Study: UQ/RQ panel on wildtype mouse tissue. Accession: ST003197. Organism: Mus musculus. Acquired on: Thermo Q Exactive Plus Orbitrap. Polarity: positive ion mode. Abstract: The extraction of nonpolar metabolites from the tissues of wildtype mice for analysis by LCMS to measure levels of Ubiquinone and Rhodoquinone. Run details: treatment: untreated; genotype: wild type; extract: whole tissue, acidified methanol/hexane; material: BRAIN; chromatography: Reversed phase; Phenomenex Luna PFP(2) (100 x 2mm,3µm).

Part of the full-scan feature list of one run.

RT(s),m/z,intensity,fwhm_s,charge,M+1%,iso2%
410,949.558,3.2e4,5,-,-,-
410,802.476,2.5e4,45,-,-,-
410,679.473,2.0e4,10,-,-,-
410,923.626,2.2e4,22,-,-,-
411,610.615,3.4e4,2,-,-,-
411,649.440,2.0e4,65,-,-,-
411,883.685,2.0e4,69,-,-,-
413,921.747,3.9e4,36,-,-,-
413,897.740,2.7e4,34,-,-,-
414,797.559,3.2e4,12,-,-,-
414,874.795,2.1e4,7,-,-,-
415,638.616,2.6e4,4,-,-,-
416,667.644,7.6e4,28,-,-,-
417,869.710,2.8e4,21,-,-,-
417,867.701,2.0e4,47,-,-,-
417,853.727,2.0e4,8,-,-,-
418,891.685,2.2e4,35,-,-,-
418,710.503,2.0e4,36,-,-,-
418,616.574,2.0e4,9,-,-,-
418,874.263,2.0e4,6,-,-,-
418,723.508,1.9e4,25,-,-,-
422,797.558,3.2e4,4,-,-,-
425,836.552,2.0e4,23,-,-,-
427,737.555,2.3e4,58,-,-,-
428,950.532,2.1e4,7,-,-,-
430,796.567,6.6e4,4,1,47,-
433,679.484,2.1e4,20,-,-,-
434,907.676,2.3e4,14,-,-,-
436,911.716,2.7e4,18,-,-,-
438,626.667,3.0e4,12,1,46,-
439,638.616,2.2e4,11,-,-,-
439,889.515,2.0e4,18,-,-,-
441,616.587,2.5e4,19,1,33,-
443,610.632,3.5e4,8,-,-,-
444,797.575,3.3e4,15,-,-,-
444,737.537,2.0e4,5,-,-,-
445,814.658,2.2e4,82,-,-,-
446,891.686,2.3e4,26,1,67,-
446,751.521,2.0e4,8,-,-,-
446,950.536,2.0e4,5,-,-,-
447,786.495,2.3e4,26,-,-,-
449,616.586,2.3e4,12,-,-,-
450,780.590,2.5e4,42,-,-,-
451,754.568,2.5e4,13,-,-,-
451,737.552,2.2e4,6,-,-,-
452,863.485,3.4e4,44,-,-,-
453,897.740,3.1e4,19,1,64,-
453,802.470,2.7e4,55,1,32,-
453,907.667,2.6e4,10,1,49,-
453,923.754,2.0e4,6,-,-,-
454,679.479,2.4e4,33,-,-,-
455,950.532,2.0e4,15,-,-,-
455,797.561,3.9e4,7,-,-,-
457,763.606,2.2e4,7,-,-,-
457,797.576,3.5e4,10,-,-,-
459,889.513,2.1e4,33,-,-,-
460,616.576,2.2e4,4,-,-,-
461,833.565,2.5e4,68,-,-,-
465,879.612,2.7e4,25,-,-,-
466,669.619,2.7e4,38,-,-,-
468,638.615,3.1e4,33,-,-,-
468,933.714,2.0e4,11,-,-,-
470,790.624,1.9e4,80,-,-,-
471,666.638,2.8e4,33,-,-,-
471,787.483,2.0e4,15,-,-,-
472,751.529,2.1e4,23,-,-,-
473,786.608,2.8e4,98,-,-,-
473,778.572,2.3e4,68,-,-,-
473,819.610,2.3e4,4,-,-,-
474,640.591,2.6e4,115,-,-,-
474,819.474,2.5e4,3,-,-,-
474,907.681,2.4e4,20,-,-,-
474,920.724,2.2e4,19,-,-,-
477,937.732,2.0e4,41,-,-,-
478,819.449,3.4e4,4,-,-,-
481,833.591,2.6e4,13,-,-,-
481,819.475,2.3e4,2,-,-,-
481,751.529,2.2e4,5,-,-,-
482,879.604,2.9e4,5,-,-,-
482,907.660,2.5e4,1,1,53,-
482,890.661,2.2e4,28,-,-,-
482,610.616,3.5e4,3,-,-,-
483,891.676,2.2e4,1,-,-,-
483,819.610,2.1e4,2,-,-,-
484,833.588,2.2e4,1,-,-,-
484,758.596,2.1e4,16,-,-,-
485,797.577,4.1e4,12,-,-,-
485,610.632,3.5e4,1,-,-,-
485,731.411,4.5e4,3,-,-,-
485,909.696,4.1e4,46,-,-,-
485,819.449,3.8e4,7,-,-,-
485,907.685,2.9e4,6,-,-,-
485,896.735,2.8e4,12,1,91,-
485,891.684,2.8e4,22,-,-,-
485,631.636,2.2e4,6,-,-,-
485,935.701,2.2e4,11,-,-,-
485,889.524,2.1e4,5,-,-,-
485,937.732,2.1e4,5,-,-,-
485,886.700,2.0e4,2,-,-,-
485,894.720,2.6e4,99,-,-,-
485,748.555,2.2e4,35,-,-,-
485,737.554,2.3e4,3,-,-,-
485,836.582,2.2e4,1,-,-,-
486,610.616,3.9e4,2,-,-,-
486,906.863,2.0e4,11,-,-,-
487,836.557,2.3e4,2,-,-,-
487,616.465,2.1e4,136,-,-,-
487,819.611,2.3e4,9,-,-,-
487,754.564,2.9e4,33,-,-,-
487,610.632,3.9e4,1,-,-,-
487,949.558,2.4e4,1,-,-,-
488,967.643,2.4e4,8,-,-,-
488,907.683,2.6e4,6,-,-,-
488,733.559,2.1e4,84,-,-,-
488,830.564,2.0e4,8,-,-,-
489,751.532,2.4e4,5,-,-,-
489,891.687,2.1e4,3,-,-,-
489,758.602,2.0e4,2,-,-,-
489,753.524,3.5e4,5,-,-,-
489,819.473,2.3e4,1,-,-,-
490,908.260,7.2e4,14,-,-,-
490,748.551,2.3e4,6,-,-,-
490,737.543,2.1e4,1,-,-,-
491,863.514,2.3e4,1,-,-,-
491,949.560,2.0e4,1,1,91,-
491,833.566,2.1e4,1,-,-,-
492,819.447,2.8e4,1,-,-,-
492,785.589,2.0e4,7,-,-,-
492,907.262,7.8e4,10,-,-,-
492,949.525,2.8e4,3,-,-,-
492,891.685,2.1e4,3,-,-,-
492,910.264,2.1e4,10,-,-,-
493,830.563,2.0e4,9,-,-,-
493,666.638,2.3e4,38,-,-,-
493,909.261,4.0e4,13,-,-,-
494,833.568,2.4e4,4,-,-,-
494,835.594,2.4e4,1,-,-,-
495,610.633,3.3e4,1,-,-,-
495,758.460,2.5e4,4,1,38,-
495,775.574,2.3e4,20,-,-,-
495,889.520,2.1e4,17,-,-,-
495,867.699,2.3e4,11,-,-,-
496,723.505,2.0e4,4,-,-,-
496,785.589,2.1e4,15,-,-,-
496,920.724,2.0e4,6,-,-,-
496,890.662,1.9e4,5,-,-,-
496,763.610,2.5e4,70,-,-,-
496,951.674,2.1e4,5,-,-,-
496,949.525,3.2e4,3,-,-,-
496,835.584,2.9e4,33,-,-,-
496,833.588,2.8e4,1,-,-,-
496,891.685,2.6e4,2,1,64,-
496,937.728,2.0e4,9,-,-,-
496,797.572,4.0e4,1,-,-,-
496,610.616,3.2e4,4,1,50,-
496,869.717,2.2e4,31,-,-,-
497,819.449,3.2e4,2,-,-,-
497,967.644,2.1e4,8,-,-,-
497,845.507,3.3e4,15,-,-,-
497,833.571,2.3e4,3,-,-,-
497,638.614,2.5e4,15,1,44,-
497,897.744,2.2e4,4,-,-,-
497,748.551,2.1e4,2,-,-,-
498,911.712,2.6e4,2,-,-,-
498,797.581,3.8e4,10,-,-,-
498,833.592,2.8e4,1,-,-,-
499,751.536,2.4e4,9,-,-,-
499,669.620,2.2e4,7,-,-,-
499,775.445,4.7e4,14,-,-,-
499,879.611,3.0e4,20,-,-,-
499,819.610,2.5e4,5,-,-,-
499,867.701,2.2e4,7,-,-,-
499,758.597,2.0e4,11,-,-,-
499,737.557,2.1e4,2,-,-,-
499,758.459,2.6e4,8,-,-,-
499,753.522,3.8e4,8,-,-,-
499,767.530,2.0e4,11,-,-,-
500,731.409,3.3e4,1,-,-,-
500,907.683,2.2e4,4,-,-,-
500,797.569,4.0e4,2,-,-,-
500,631.635,2.2e4,2,-,-,-
501,679.483,2.3e4,28,-,-,-
501,642.506,2.1e4,11,1,45,-
502,949.558,2.4e4,1,-,-,-
502,830.559,2.0e4,3,-,-,-
502,778.566,2.0e4,2,-,-,-
502,819.472,2.4e4,3,-,-,-
502,751.525,2.0e4,1,-,-,-
502,610.616,3.4e4,4,-,-,-
503,751.535,2.2e4,7,-,-,-
504,610.633,3.7e4,5,-,-,-
504,834.593,3.4e4,8,-,-,-
504,835.585,3.1e4,2,-,-,-
504,891.690,2.2e4,12,1,67,-
504,687.394,3.8e4,16,-,-,-
504,907.688,2.4e4,2,-,-,-
504,769.561,2.2e4,10,-,-,-
504,793.557,2.1e4,23,1,52,-
505,669.620,2.1e4,17,-,-,-
505,812.622,2.6e4,77,-,-,-
